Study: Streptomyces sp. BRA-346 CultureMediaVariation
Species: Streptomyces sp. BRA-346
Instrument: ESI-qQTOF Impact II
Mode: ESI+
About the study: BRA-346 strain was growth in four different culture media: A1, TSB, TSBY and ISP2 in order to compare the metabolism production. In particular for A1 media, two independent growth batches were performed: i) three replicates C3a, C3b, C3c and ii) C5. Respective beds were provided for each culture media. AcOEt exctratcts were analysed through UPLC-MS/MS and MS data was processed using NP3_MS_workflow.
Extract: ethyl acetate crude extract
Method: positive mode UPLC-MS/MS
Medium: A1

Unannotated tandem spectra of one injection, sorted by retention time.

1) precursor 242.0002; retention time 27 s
above 60% of base peak: 218.984 | 25-60%: 153.009 162.994 | 5-25%: 123.014 135.000 163.994 164.993 190.992 200.971 219.985 220.981 | below 5%: 98.977 126.972 144.984

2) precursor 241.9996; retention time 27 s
above 60% of base peak: 218.984 | 25-60%: 162.994 219.984 | 5-25%: 153.009 164.992 190.989 200.973 220.982 | below 5%: 108.963 144.985 154.012 163.995 181.004 182.961

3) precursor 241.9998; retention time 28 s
above 60% of base peak: 218.984 | 25-60%: 162.994 | 5-25%: 153.011 190.989 219.985 220.982 | below 5%: 123.013 154.011 163.995 164.992 182.963 200.973

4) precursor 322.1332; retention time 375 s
above 60% of base peak: 322.132 | 5-25%: 148.061 179.038 196.065 262.111 | below 5%: 43.017 127.075 149.070 263.113

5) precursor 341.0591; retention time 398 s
above 60% of base peak: 341.059 | 5-25%: 132.045 234.080 262.074 267.060 295.053

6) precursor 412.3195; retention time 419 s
above 60% of base peak: 412.320 | 5-25%: 98.096

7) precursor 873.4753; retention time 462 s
above 60% of base peak: 419.231 437.241 | 25-60%: 401.220 421.228 439.239 | 5-25%: 168.042 196.133 213.160 214.144 224.105 402.223 403.218 420.234 438.244

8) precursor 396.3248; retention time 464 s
above 60% of base peak: 396.325 | 5-25%: 98.096

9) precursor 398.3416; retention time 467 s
above 60% of base peak: 398.341 | 5-25%: 98.096

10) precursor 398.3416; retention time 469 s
above 60% of base peak: 398.341 | 5-25%: 98.096

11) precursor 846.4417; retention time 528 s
above 60% of base peak: 119.086 415.211 | 25-60%: 135.080 432.238 | 5-25%: 120.089 281.138 416.215 433.241 | below 5%: 129.054 147.065 417.218

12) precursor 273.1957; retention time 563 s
above 60% of base peak: 273.195 | 5-25%: 160.063 173.068 | below 5%: 120.046

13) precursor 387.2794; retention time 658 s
above 60% of base peak: 387.279 | 5-25%: 198.125 199.135 214.160 357.232 358.240 371.247 | below 5%: 172.113 200.141 215.163 314.058 341.203 342.211

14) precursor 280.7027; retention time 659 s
above 60% of base peak: 194.143 | 5-25%: 158.096 280.704 | below 5%: 117.059 131.073 132.081 144.080 156.082 157.087 173.117 174.128 184.111 195.146 200.142

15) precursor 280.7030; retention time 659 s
above 60% of base peak: 194.143 | 25-60%: 280.703 | 5-25%: 158.096 | below 5%: 117.058 130.065 131.073 143.072 144.081 171.104 174.127 184.112 186.127 195.146 273.190

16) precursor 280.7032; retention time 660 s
above 60% of base peak: 194.143 | 25-60%: 280.703 | 5-25%: 158.097 | below 5%: 130.065 131.073 144.080 157.088 171.104 172.111 174.128 184.113 185.118 186.127 200.144

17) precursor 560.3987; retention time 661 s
above 60% of base peak: 387.279 | 25-60%: 560.399 | 5-25%: 214.159 388.283 544.369 | below 5%: 371.248 545.370

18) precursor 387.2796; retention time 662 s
above 60% of base peak: 387.278 | 25-60%: 199.136 | 5-25%: 184.112 198.126 214.156 342.204 357.230 358.233 371.250

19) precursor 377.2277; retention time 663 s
above 60% of base peak: 156.138 | 5-25%: 57.070 100.075 157.141

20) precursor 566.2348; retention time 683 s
above 60% of base peak: 341.207 | 25-60%: 116.053 172.115 194.153 399.248 | 5-25%: 83.085 112.075 271.126 303.098 342.210 362.146 381.239 400.251 | below 5%: 195.160

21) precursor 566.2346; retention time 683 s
above 60% of base peak: 341.208 | 25-60%: 116.053 172.115 399.249 | 5-25%: 83.086 112.075 194.154 271.125 303.097 342.211 381.238 | below 5%: 195.160 329.168 400.253

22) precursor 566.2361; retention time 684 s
above 60% of base peak: 341.207 | 25-60%: 116.053 172.115 399.249 | 5-25%: 194.154 271.127 303.098 342.209 381.237 400.252 | below 5%: 83.087 112.076 195.161 362.147

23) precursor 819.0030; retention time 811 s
above 60% of base peak: 294.243 819.003 | 25-60%: 266.246 409.307 | 5-25%: 70.065 201.132 267.253 295.249 308.259 365.282 391.306 410.307

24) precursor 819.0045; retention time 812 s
above 60% of base peak: 819.000 | 25-60%: 266.248 294.243 409.306 | 5-25%: 70.065 295.244 365.280 410.312 | below 5%: 201.139 268.258 797.002 797.503 808.515 809.004

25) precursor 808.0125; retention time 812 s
above 60% of base peak: 409.306 | 25-60%: 294.243 | 5-25%: 70.065 266.248 365.280 410.311 423.330 | below 5%: 152.070 201.133 267.251 280.263 295.243 366.283 411.304

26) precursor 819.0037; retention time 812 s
above 60% of base peak: 819.005 | 25-60%: 294.243 409.307 | 5-25%: 266.248 365.283 808.016 808.518 | below 5%: 70.066 201.132 295.242 410.308 797.002 808.975 809.017

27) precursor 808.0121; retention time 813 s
above 60% of base peak: 294.243 409.306 | 25-60%: 266.247 | 5-25%: 70.066 295.247 365.279 410.307 423.322 | below 5%: 254.147 280.260 308.255 382.317 424.330 502.295

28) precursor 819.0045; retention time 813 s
above 60% of base peak: 819.004 | 25-60%: 409.307 | 5-25%: 70.066 266.249 294.244 365.279 808.013 808.510 | below 5%: 201.138 267.250 295.243 410.310 423.324 809.021

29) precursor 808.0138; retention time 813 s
above 60% of base peak: 409.306 | 25-60%: 266.248 294.242 | 5-25%: 70.065 295.245 308.259 365.281 410.308 423.322 | below 5%: 201.136 267.253 502.289

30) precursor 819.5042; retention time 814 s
above 60% of base peak: 819.507 | 5-25%: 70.066 266.250 294.242 365.281 409.305 | below 5%: 267.249 280.264 295.245 308.257 410.310 423.324 808.514

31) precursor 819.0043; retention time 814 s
above 60% of base peak: 819.003 | 25-60%: 294.241 409.305 | 5-25%: 70.065 155.082 266.249 280.266 308.259 365.280 410.301 423.319 | below 5%: 424.335

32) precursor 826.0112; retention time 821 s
above 60% of base peak: 826.009 | 25-60%: 308.258 423.320 | 5-25%: 70.066 280.265 309.259 379.297 816.013 | below 5%: 156.958 424.333 614.853 815.508

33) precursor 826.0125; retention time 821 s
above 60% of base peak: 826.010 | 25-60%: 308.256 | 5-25%: 70.064 280.262 423.322 424.326 | below 5%: 201.136 281.265 309.258 379.296 380.304 804.508 815.025 816.026

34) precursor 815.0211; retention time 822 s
above 60% of base peak: 423.321 | 25-60%: 280.263 308.258 | 5-25%: 70.065 379.296 424.326 | below 5%: 98.059 281.267 309.261 502.298

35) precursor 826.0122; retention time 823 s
above 60% of base peak: 826.012 | 5-25%: 280.264 308.258 379.294 423.321 | below 5%: 70.066 201.133 309.262 424.325 804.502 815.022 815.524 816.026 817.014

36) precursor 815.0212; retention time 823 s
above 60% of base peak: 423.322 | 25-60%: 280.263 308.258 | 5-25%: 70.065 309.262 379.296 424.326 | below 5%: 152.070 281.266 380.303 502.299 815.022

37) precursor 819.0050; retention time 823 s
above 60% of base peak: 308.258 423.322 819.001 | 25-60%: 280.264 | 5-25%: 70.066 281.267 309.263 379.295 380.295 424.323 | below 5%: 152.070 350.902 354.905 815.552

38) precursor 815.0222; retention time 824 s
above 60% of base peak: 423.321 | 25-60%: 280.263 308.258 | 5-25%: 379.296 424.325 815.022 | below 5%: 70.065 281.269 309.263 502.298 806.520

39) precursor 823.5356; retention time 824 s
above 60% of base peak: 308.258 423.321 | 25-60%: 280.263 815.022 815.524 | 5-25%: 70.066 281.266 309.260 379.296 424.326 804.007 806.014 816.027 | below 5%: 663.378

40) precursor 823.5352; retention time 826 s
above 60% of base peak: 308.257 423.321 | 25-60%: 280.264 815.021 815.524 | 5-25%: 70.066 281.268 309.263 379.294 380.297 424.324 804.508 806.512 816.022

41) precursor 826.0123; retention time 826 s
above 60% of base peak: 826.012 | 5-25%: 280.263 308.258 423.321 | below 5%: 70.066 309.262 379.296 424.326 663.379 804.016 804.506 815.019 815.522 816.025

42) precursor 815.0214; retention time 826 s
above 60% of base peak: 423.321 | 25-60%: 308.259 | 5-25%: 70.066 280.263 309.260 379.295 424.325 | below 5%: 281.268 502.294

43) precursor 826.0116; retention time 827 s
above 60% of base peak: 826.010 | 25-60%: 308.257 | 5-25%: 70.066 280.264 379.294 423.320 815.018 | below 5%: 309.263 380.300 424.321 803.952 815.463 815.517 816.023

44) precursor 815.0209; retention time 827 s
above 60% of base peak: 423.320 | 25-60%: 280.263 308.257 | 5-25%: 70.065 309.264 379.293 424.326 | below 5%: 84.082 281.268
